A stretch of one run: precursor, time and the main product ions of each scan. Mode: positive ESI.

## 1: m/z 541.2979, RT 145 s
{139.0865, 275}
{165.1028, 287}
{181.0992, 221}
{197.1199, 124}
{201.1238, 174}
{213.1221, 999}
{214.1226, 186}
{311.1663, 128}
{329.1779, 227}
{341.1837, 109}

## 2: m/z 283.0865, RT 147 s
{84.0825, 115}
{110.0668, 94}
{119.0378, 75}
{124.1114, 93}
{136.0609, 999}
{137.0655, 147}
{157.1339, 79}
{176.0695, 69}
{203.0826, 161}
{249.0893, 110}

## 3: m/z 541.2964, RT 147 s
{139.0898, 127}
{165.1031, 144}
{183.1113, 263}
{209.0874, 150}
{213.1209, 999}
{214.1259, 202}
{311.1700, 160}
{323.1671, 181}
{329.1916, 231}
{541.2979, 337}

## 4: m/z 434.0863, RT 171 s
{110.0709, 67}
{162.0539, 402}
{163.0358, 93}
{163.0557, 73}
{190.0483, 93}
{208.0590, 762}
{209.0626, 53}
{230.0409, 999}
{282.0293, 234}
{300.0361, 110}

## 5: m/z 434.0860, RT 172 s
{129.1028, 27}
{162.0546, 577}
{163.0580, 57}
{187.1448, 44}
{190.0493, 250}
{191.0508, 30}
{208.0599, 505}
{209.0618, 133}
{230.0413, 999}
{282.0280, 272}

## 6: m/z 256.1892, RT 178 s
{80.0529, 167}
{94.0657, 218}
{105.0712, 187}
{107.0773, 225}
{108.0817, 505}
{220.1688, 999}
{221.1721, 272}
{238.1795, 841}
{239.1840, 247}
{256.1883, 660}

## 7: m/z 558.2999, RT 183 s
{171.1138, 125}
{197.1262, 194}
{215.1390, 748}
{225.1207, 161}
{243.1326, 429}
{348.1288, 238}
{422.1579, 213}
{439.1848, 999}
{440.1881, 302}
{531.3121, 312}

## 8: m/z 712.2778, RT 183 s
{136.0775, 76}
{179.0802, 72}
{201.1240, 69}
{213.1241, 72}
{217.0846, 68}
{330.1176, 589}
{331.1234, 113}
{348.1259, 999}
{349.1300, 265}
{370.0999, 76}

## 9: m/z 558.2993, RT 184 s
{201.1255, 75}
{215.1055, 88}
{215.1400, 380}
{216.1489, 84}
{243.1314, 220}
{246.1821, 90}
{422.1522, 265}
{439.1832, 999}
{440.1932, 136}
{531.3196, 106}

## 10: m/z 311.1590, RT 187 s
{81.0387, 110}
{86.0999, 72}
{108.0450, 208}
{118.0680, 106}
{136.0391, 999}
{137.0424, 171}
{146.0632, 196}
{162.0538, 91}
{175.1153, 83}
{176.0573, 96}

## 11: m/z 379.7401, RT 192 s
{130.0874, 76}
{146.0599, 999}
{173.1266, 120}
{174.0548, 170}
{185.0912, 106}
{192.0662, 458}
{218.1431, 101}
{243.0878, 126}
{258.1442, 84}
{336.1878, 147}

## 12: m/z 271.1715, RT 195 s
{107.0507, 999}
{112.1128, 323}
{133.0646, 122}
{150.0676, 356}
{151.0744, 121}
{155.1167, 267}
{163.0740, 111}
{165.0917, 130}
{191.0697, 517}
{206.1150, 204}

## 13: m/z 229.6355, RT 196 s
{100.0783, 52}
{107.0487, 997}
{108.0535, 58}
{123.0446, 999}
{124.0461, 94}
{137.0599, 60}
{165.0528, 187}
{183.0939, 62}
{206.1162, 259}
{222.1134, 345}

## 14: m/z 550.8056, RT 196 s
{136.0735, 127}
{143.1185, 912}
{159.0772, 150}
{171.1120, 999}
{175.1190, 182}
{197.1303, 138}
{230.1135, 135}
{242.1487, 282}
{288.1985, 167}
{473.2766, 232}

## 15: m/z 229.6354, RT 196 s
{105.0371, 71}
{107.0505, 999}
{123.0446, 840}
{124.0477, 61}
{165.0533, 112}
{182.0554, 61}
{206.1131, 220}
{207.1198, 61}
{222.1135, 226}
{228.0460, 96}

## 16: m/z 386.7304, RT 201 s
{86.0997, 374}
{129.1017, 393}
{130.0856, 314}
{142.0867, 259}
{147.1131, 258}
{169.1303, 153}
{171.1153, 236}
{187.1056, 999}
{215.1037, 216}
{317.2163, 276}

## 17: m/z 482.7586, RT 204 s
{120.0820, 213}
{136.0757, 194}
{182.0791, 146}
{187.1431, 999}
{201.1219, 180}
{213.1233, 144}
{215.1384, 440}
{225.0729, 206}
{226.1170, 140}
{425.2181, 165}

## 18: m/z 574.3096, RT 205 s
{150.0911, 999}
{186.1133, 146}
{204.1224, 209}
{206.1162, 774}
{277.1892, 176}
{372.2282, 162}
{425.2453, 117}
{520.2787, 595}
{521.2828, 254}
{574.3096, 162}

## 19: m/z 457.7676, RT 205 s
{86.0950, 237}
{129.1000, 323}
{136.0742, 423}
{157.1326, 484}
{183.1499, 238}
{211.1431, 240}
{215.1426, 240}
{229.1203, 252}
{229.1533, 999}
{294.2174, 328}

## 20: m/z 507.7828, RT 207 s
{116.0726, 133}
{136.0751, 229}
{157.1002, 93}
{157.1323, 143}
{175.1185, 96}
{244.1635, 104}
{263.1335, 87}
{265.1015, 999}
{266.1019, 110}
{272.1247, 152}

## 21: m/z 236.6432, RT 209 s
{81.0731, 58}
{91.0579, 62}
{105.0697, 62}
{107.0473, 335}
{108.0527, 111}
{121.0662, 102}
{133.0685, 55}
{137.0586, 999}
{138.0668, 121}
{206.1129, 176}

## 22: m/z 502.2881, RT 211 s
{120.0816, 124}
{137.0620, 237}
{206.1149, 200}
{235.1432, 217}
{236.1276, 999}
{237.1277, 182}
{306.2124, 108}
{307.1970, 131}
{324.2275, 92}
{502.2887, 209}

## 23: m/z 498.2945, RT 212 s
{110.0730, 398}
{126.0550, 190}
{128.1059, 290}
{130.0849, 225}
{136.0755, 220}
{205.1338, 330}
{206.1177, 999}
{207.1130, 219}
{229.1556, 206}
{236.1247, 251}

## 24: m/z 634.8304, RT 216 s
{236.1124, 245}
{263.1381, 999}
{323.1578, 484}
{349.1963, 367}
{359.1797, 244}
{377.1906, 523}
{440.2137, 261}
{470.2250, 353}
{585.2930, 365}
{621.3140, 350}

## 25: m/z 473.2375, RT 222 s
{114.1035, 495}
{131.1293, 215}
{187.1439, 160}
{255.1000, 886}
{256.1040, 167}
{297.1100, 999}
{298.1127, 186}
{315.1215, 414}
{414.1903, 182}
{473.2358, 728}

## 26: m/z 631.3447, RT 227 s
{183.1457, 183}
{185.1611, 631}
{213.1583, 999}
{233.1627, 354}
{327.2444, 327}
{333.1868, 177}
{368.1940, 304}
{488.2684, 225}
{515.2626, 410}
{631.3502, 302}

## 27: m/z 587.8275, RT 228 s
{130.0823, 72}
{147.1135, 125}
{187.1446, 999}
{188.1479, 77}
{215.1366, 259}
{329.1728, 86}
{359.1812, 71}
{373.2802, 85}
{585.3034, 105}
{586.3110, 101}

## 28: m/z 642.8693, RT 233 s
{212.1045, 999}
{215.1387, 287}
{263.1373, 273}
{295.1389, 951}
{313.1497, 493}
{390.2122, 338}
{408.2213, 813}
{409.2129, 318}
{426.2343, 592}
{642.8725, 356}

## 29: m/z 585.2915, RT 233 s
{116.0705, 79}
{120.0827, 87}
{122.0595, 78}
{138.0544, 186}
{166.0499, 999}
{167.0530, 82}
{181.0960, 59}
{251.1380, 75}
{295.1644, 166}
{585.2897, 134}

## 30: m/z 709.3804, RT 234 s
{120.0797, 166}
{180.1056, 208}
{246.1230, 111}
{263.1422, 203}
{267.1690, 310}
{303.1700, 129}
{443.2106, 203}
{689.2875, 115}
{691.3616, 127}
{709.3781, 999}

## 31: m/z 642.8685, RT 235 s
{136.0739, 267}
{184.1067, 284}
{187.1471, 274}
{212.1027, 968}
{295.1371, 999}
{313.1513, 439}
{408.2229, 797}
{409.2119, 405}
{426.2353, 422}
{642.8704, 321}

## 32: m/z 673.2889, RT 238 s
{136.0786, 85}
{263.1410, 111}
{343.1649, 328}
{344.1696, 779}
{345.1769, 203}
{468.2430, 93}
{469.2560, 214}
{548.2062, 324}
{549.2117, 105}
{673.2908, 999}

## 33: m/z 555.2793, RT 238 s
{110.0713, 87}
{120.0811, 73}
{136.0398, 999}
{137.0573, 66}
{145.0979, 71}
{221.1278, 97}
{265.1559, 147}
{311.1794, 89}
{511.2522, 106}
{555.2787, 87}

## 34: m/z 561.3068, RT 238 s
{120.0823, 999}
{145.0980, 385}
{207.1121, 821}
{235.1079, 520}
{263.1364, 357}
{274.1175, 781}
{275.1189, 291}
{292.1266, 627}
{402.2397, 303}
{411.2013, 840}

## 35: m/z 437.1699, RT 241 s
{149.0583, 54}
{180.0981, 59}
{348.0850, 90}
{349.0659, 161}
{363.0739, 58}
{366.0980, 55}
{367.0715, 64}
{378.0964, 999}
{379.0979, 338}
{420.1469, 179}

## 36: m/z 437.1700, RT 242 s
{130.0620, 99}
{149.0594, 99}
{221.1267, 99}
{318.0450, 98}
{348.0806, 97}
{349.0780, 203}
{378.0971, 999}
{379.1061, 162}
{420.1407, 262}
{421.1528, 93}

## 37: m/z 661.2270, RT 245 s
{129.1006, 96}
{168.1384, 109}
{196.1339, 189}
{203.1232, 97}
{263.1375, 105}
{267.1027, 203}
{281.1281, 127}
{295.0939, 999}
{296.0953, 168}
{333.1758, 370}

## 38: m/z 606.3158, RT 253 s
{206.1159, 999}
{207.1190, 109}
{236.1270, 79}
{277.1888, 454}
{278.1920, 98}
{440.2521, 367}
{441.2492, 169}
{442.2621, 73}
{458.2634, 290}
{459.2679, 71}

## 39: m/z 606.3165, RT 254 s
{206.1168, 999}
{207.1192, 157}
{236.1267, 82}
{277.1892, 556}
{278.1929, 92}
{440.2535, 449}
{441.2511, 173}
{442.2624, 83}
{458.2626, 364}
{459.2643, 97}

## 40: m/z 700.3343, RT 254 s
{180.1040, 159}
{450.1666, 711}
{451.1772, 645}
{452.1750, 175}
{573.2326, 199}
{574.2506, 168}
{575.2520, 291}
{576.2633, 365}
{698.3212, 534}
{700.3361, 999}

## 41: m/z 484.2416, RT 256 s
{132.1015, 203}
{145.1028, 206}
{162.0871, 147}
{180.1020, 233}
{181.1315, 235}
{188.0690, 154}
{225.1626, 159}
{359.1587, 999}
{360.1637, 247}
{484.2401, 322}

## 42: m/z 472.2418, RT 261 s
{105.0705, 27}
{124.0757, 42}
{158.0966, 29}
{171.1124, 31}
{180.1024, 999}
{181.1044, 128}
{213.1273, 26}
{303.1696, 94}
{347.1551, 152}
{348.1638, 33}

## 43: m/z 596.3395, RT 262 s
{227.1161, 312}
{322.1908, 201}
{345.1787, 916}
{346.1794, 282}
{468.2468, 999}
{469.2518, 470}
{470.2626, 483}
{471.2639, 324}
{593.3334, 517}
{594.3333, 464}

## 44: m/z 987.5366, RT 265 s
{177.0547, 46}
{244.1258, 43}
{303.1626, 61}
{375.2392, 65}
{467.2419, 35}
{591.3130, 506}
{592.3261, 149}
{593.3317, 999}
{594.3357, 448}
{595.3292, 110}

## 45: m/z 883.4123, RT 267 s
{116.0719, 79}
{267.1661, 132}
{323.0891, 404}
{439.1827, 162}
{440.1840, 79}
{493.1894, 114}
{589.2491, 199}
{617.2468, 999}
{618.2483, 437}
{883.4225, 98}

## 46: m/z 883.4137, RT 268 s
{137.0618, 80}
{323.0887, 451}
{324.0911, 130}
{439.1845, 235}
{589.2498, 137}
{615.2302, 89}
{617.2460, 999}
{618.2513, 223}
{619.2562, 103}
{883.4076, 77}

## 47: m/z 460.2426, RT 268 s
{110.0748, 73}
{116.0727, 255}
{120.0817, 999}
{121.0890, 72}
{170.1174, 471}
{171.1197, 66}
{198.1105, 93}
{211.0850, 60}
{228.0453, 124}
{269.1813, 72}

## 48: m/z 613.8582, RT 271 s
{120.0802, 158}
{217.0858, 227}
{232.1380, 217}
{245.0759, 870}
{316.1134, 999}
{317.1172, 149}
{345.2231, 189}
{351.1506, 177}
{429.1969, 349}
{571.3901, 269}

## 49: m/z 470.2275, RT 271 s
{133.0966, 80}
{159.1142, 77}
{166.0509, 98}
{228.0497, 145}
{259.1021, 86}
{301.1489, 80}
{327.1263, 102}
{345.1421, 999}
{346.1465, 205}
{354.1613, 77}

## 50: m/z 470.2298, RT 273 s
{120.0813, 54}
{166.0473, 52}
{180.1018, 100}
{228.0448, 81}
{259.1087, 96}
{261.1259, 182}
{275.1749, 59}
{299.1394, 48}
{345.1414, 999}
{346.1488, 132}

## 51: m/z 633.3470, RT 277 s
{120.0829, 76}
{203.1167, 50}
{215.1324, 63}
{229.1549, 121}
{264.1206, 999}
{265.1266, 109}
{377.2087, 473}
{378.2182, 101}
{405.2025, 212}
{518.2827, 64}

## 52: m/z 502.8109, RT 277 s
{115.0883, 102}
{120.0843, 103}
{137.0963, 116}
{175.1178, 299}
{180.0982, 98}
{183.1507, 102}
{187.1435, 999}
{201.1252, 141}
{215.1412, 222}
{484.3004, 107}

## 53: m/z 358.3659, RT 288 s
{97.1007, 32}
{123.0630, 31}
{184.2059, 210}
{198.1845, 70}
{200.2006, 377}
{201.2049, 80}
{202.2168, 423}
{203.2197, 72}
{356.3503, 969}
{358.3652, 999}

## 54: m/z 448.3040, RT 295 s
{120.0826, 52}
{121.1032, 49}
{173.1357, 88}
{180.1011, 59}
{185.1250, 50}
{190.1223, 52}
{191.1024, 57}
{239.1295, 52}
{329.1685, 62}
{448.3028, 999}

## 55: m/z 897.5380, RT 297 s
{147.1030, 118}
{166.0808, 111}
{353.2480, 147}
{355.2610, 999}
{356.2599, 195}
{371.2547, 122}
{373.2712, 941}
{374.2783, 234}
{389.2671, 161}
{391.2812, 141}

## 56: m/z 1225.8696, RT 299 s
{355.2614, 99}
{373.2713, 387}
{374.2760, 87}
{391.2818, 302}
{392.2844, 65}
{409.2930, 140}
{410.2949, 45}
{817.5806, 999}
{818.5837, 493}
{819.5881, 148}

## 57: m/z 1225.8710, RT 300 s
{355.2594, 140}
{373.2718, 499}
{374.2751, 78}
{391.2822, 330}
{392.2841, 101}
{409.2914, 195}
{410.2976, 30}
{817.5801, 999}
{818.5842, 541}
{819.5871, 150}

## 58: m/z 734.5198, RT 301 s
{132.1013, 764}
{177.1247, 198}
{195.1353, 159}
{262.2151, 315}
{280.2246, 108}
{308.2212, 795}
{309.2276, 198}
{326.2314, 999}
{327.2356, 293}
{355.2650, 134}

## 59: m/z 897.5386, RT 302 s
{337.2495, 38}
{355.2616, 866}
{356.2666, 177}
{371.2561, 36}
{373.2711, 999}
{374.2751, 312}
{375.2317, 42}
{375.2755, 48}
{389.2784, 33}
{391.2818, 110}

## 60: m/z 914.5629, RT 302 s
{355.2622, 430}
{373.2729, 999}
{374.2782, 213}
{391.2836, 163}
{408.3060, 399}
{409.3160, 81}
{413.2748, 86}
{424.3027, 97}
{504.3051, 74}
{506.2764, 82}

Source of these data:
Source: Mus musculus
Instrument: maXis 4G
Study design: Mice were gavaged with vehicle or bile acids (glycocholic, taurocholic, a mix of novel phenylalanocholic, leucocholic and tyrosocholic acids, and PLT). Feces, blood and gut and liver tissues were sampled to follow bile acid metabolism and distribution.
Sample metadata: extract: methanol-water (7:3); material: feces; treatment: glycocholic acid gavage
Project: Bile acids gavage experiment
Keywords: bile acids, mice
